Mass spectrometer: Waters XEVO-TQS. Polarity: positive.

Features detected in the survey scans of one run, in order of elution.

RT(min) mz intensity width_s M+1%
3.99 157.893 2.7e6 57 -
3.99 163.464 2.5e6 24 -
3.99 177.873 2.1e6 53 -
3.99 236.403 2.0e6 14 -
4.03 189.080 3.3e6 63 -
4.03 337.383 2.6e6 27 -
4.03 74.126 2.6e6 14 -
4.03 138.553 2.5e6 29 -
4.03 199.902 2.3e6 14 -
4.03 158.277 2.3e6 20 -
4.06 187.991 2.8e6 53 -
4.06 279.882 2.8e6 16 -
4.06 140.410 2.6e6 12 -
4.06 253.244 1.8e6 20 -
4.10 139.898 1.0e7 12 -
4.10 140.026 8.8e6 14 -
4.10 140.090 8.5e6 14 -
4.10 139.962 8.1e6 12 -
4.10 139.770 8.0e6 14 -
4.10 139.834 7.8e6 18 -
4.10 139.642 6.7e6 16 -
4.10 139.577 6.4e6 14 -
4.10 158.021 2.8e6 41 -
4.10 127.602 2.3e6 12 -
4.10 452.827 2.3e6 16 -
4.13 139.706 8.5e6 12 -
4.13 140.218 8.5e6 12 -
4.13 140.282 7.3e6 16 -
4.13 140.346 5.6e6 12 -
4.13 157.701 3.9e6 43 -
4.13 278.538 3.5e6 37 -
4.13 188.183 3.5e6 80 -
4.16 235.314 3.3e6 14 -
4.16 199.966 2.7e6 8 -
4.16 196.764 2.1e6 14 -
4.16 233.393 1.9e6 14 -
4.20 178.129 2.7e6 20 -
4.20 452.955 2.7e6 12 -
4.20 234.994 2.6e6 10 -
4.23 149.952 4.6e6 10 -
4.27 58.883 3.9e7 14 -
4.27 59.203 3.6e7 14 -
4.27 58.691 3.1e7 14 -
4.27 59.844 2.6e7 14 -
4.27 60.164 2.5e7 14 -
4.27 59.715 2.4e7 16 -
4.27 60.292 2.0e7 14 -
4.27 59.523 1.5e7 16 -
4.27 59.459 1.3e7 14 -
4.27 55.873 8.8e6 14 -
4.27 56.065 8.6e6 14 -
4.27 144.316 7.4e6 14 -
4.27 58.434 7.4e6 12 -
4.27 55.745 7.0e6 14 -
4.27 222.059 6.2e6 10 -
4.27 178.321 5.6e6 14 -
4.27 83.284 4.1e6 12 -
4.27 60.612 3.9e6 16 -
4.27 221.995 3.7e6 10 -
4.27 222.251 3.7e6 10 -
4.27 184.597 3.3e6 31 -
4.27 188.888 3.0e6 55 -
4.27 125.104 3.0e6 14 -
4.27 83.220 2.9e6 10 -
4.27 55.488 2.9e6 10 -
4.27 129.267 2.9e6 31 -
4.27 184.533 2.7e6 41 -
4.27 130.163 2.5e6 12 -
4.27 227.630 2.2e6 14 -
4.30 59.075 3.8e7 14 -
4.30 59.331 3.0e7 14 -
4.30 60.100 2.7e7 14 -
4.30 59.779 2.6e7 14 -
4.30 60.228 2.3e7 14 -
4.30 59.395 2.0e7 14 -
4.30 145.469 1.6e7 14 -
4.30 58.499 1.3e7 16 -
4.30 56.001 9.7e6 14 -
4.30 179.602 9.6e6 16 -
4.30 181.587 9.3e6 14 -
4.30 55.937 8.9e6 14 -
4.30 56.321 6.4e6 14 -
4.30 180.307 5.2e6 14 -
4.30 221.931 4.3e6 14 -
4.30 143.484 4.2e6 35 -
4.30 129.203 3.5e6 45 -
4.30 60.804 3.4e6 12 -
4.30 162.504 3.4e6 16 -
4.30 61.188 3.3e6 37 -
4.30 144.124 3.1e6 12 -
4.30 142.651 3.0e6 43 -
4.30 222.379 3.0e6 8 -
4.30 128.883 2.9e6 55 -
4.30 74.190 2.9e6 8 -
4.30 178.001 2.7e6 14 -
4.30 164.489 2.5e6 12 -
4.30 149.632 2.5e6 20 -
4.33 60.036 2.8e7 14 -
4.33 59.908 2.6e7 14 -
4.33 59.651 2.1e7 14 -
4.33 59.587 2.0e7 14 -
4.33 60.356 1.8e7 14 -
4.33 56.129 1.0e7 12 -
4.33 55.681 6.9e6 16 -
4.33 55.552 6.6e6 16 -
4.33 179.986 5.1e6 75 -
4.33 60.740 4.3e6 10 -
4.33 83.028 4.2e6 8 -
4.33 56.385 3.6e6 10 -
4.33 178.257 3.3e6 14 -
4.33 222.443 3.3e6 10 -
4.33 221.739 3.2e6 10 -
4.33 221.675 3.1e6 10 -
4.33 61.253 2.7e6 8 -
4.33 285.453 2.6e6 18 -
4.33 189.592 2.2e6 10 -
4.33 74.126 2.2e6 8 -
4.33 198.557 2.0e6 27 -
4.33 250.555 1.9e6 20 -
4.37 180.691 3.3e7 192 -
4.37 149.696 6.4e6 10 -
4.37 58.370 4.8e6 10 -
4.37 222.315 3.8e6 10 -
4.37 82.900 3.8e6 10 -
4.37 60.548 3.7e6 12 -
4.37 173.967 3.2e6 33 -
4.37 82.836 3.0e6 8 -
4.37 111.463 2.8e6 16 -
4.37 285.389 2.8e6 24 -
4.37 204.897 2.8e6 29 -
4.37 177.617 2.5e6 12 -
4.37 158.085 2.4e6 18 -
4.37 130.227 1.8e6 16 -
4.37 280.203 1.8e6 14 -
4.40 279.690 3.2e6 37 -
4.40 110.631 2.7e6 65 -
4.40 337.319 2.6e6 27 -
4.40 187.991 2.4e6 14 -
4.40 129.395 2.0e6 35 -
4.44 140.154 1.1e7 18 -
4.44 284.813 2.7e6 10 -
4.47 139.962 8.3e6 18 -
4.47 140.026 8.1e6 12 -
4.47 285.325 3.0e6 33 -
4.50 453.083 7.6e6 16 -
4.50 453.275 6.6e6 16 -
4.50 188.247 2.6e6 35 -
4.50 454.171 2.0e6 10 -
4.54 284.877 2.3e6 29 -
4.57 452.891 4.8e6 59 -
4.57 233.329 3.3e6 12 -
4.57 284.941 2.7e6 90 -
4.61 149.760 4.3e6 14 -
4.61 337.063 4.3e6 110 -
4.61 150.336 3.1e6 45 -
4.61 182.356 2.7e6 47 -
4.61 251.067 2.3e6 14 -
4.64 179.410 3.8e7 16 -
4.64 60.036 2.6e7 12 -
4.64 59.908 2.5e7 14 -
4.64 179.474 2.5e7 16 -
4.64 59.395 2.5e7 14 -
4.64 59.715 2.2e7 14 -
4.64 60.292 1.8e7 16 -
4.64 179.538 1.7e7 14 -
4.64 181.523 1.2e7 14 -
4.64 56.065 1.2e7 14 -
4.64 56.001 1.1e7 14 -
4.64 162.312 1.1e7 18 -
4.64 55.809 1.0e7 14 -
4.64 55.937 9.9e6 14 -
4.64 162.376 7.4e6 20 -
4.64 163.785 7.2e6 27 -
4.64 172.942 7.2e6 120 -
4.64 180.371 6.7e6 16 -
4.64 183.829 4.9e6 159 -
4.64 55.488 4.6e6 14 -
4.64 56.385 4.3e6 8 -
4.64 178.193 4.3e6 39 -
4.64 60.804 4.1e6 8 -
4.64 268.484 3.9e6 14 -
4.64 61.060 3.8e6 12 -
4.64 60.676 3.8e6 12 -
4.64 453.915 3.8e6 53 -
4.64 188.952 3.8e6 82 -
4.64 188.055 3.3e6 31 -
4.64 173.775 3.3e6 20 -
4.64 129.139 3.2e6 49 -
4.64 130.099 3.0e6 41 -
4.64 130.356 3.0e6 24 -
4.64 189.400 2.9e6 41 -
4.64 280.010 2.6e6 37 -
4.64 110.695 2.5e6 16 -
4.64 165.001 2.4e6 22 -
4.67 59.011 4.7e7 14 -
4.67 58.883 4.4e7 12 -
4.67 59.267 3.5e7 14 -
4.67 58.563 2.8e7 12 -
4.67 60.164 2.2e7 14 -
4.67 181.459 1.9e7 16 -
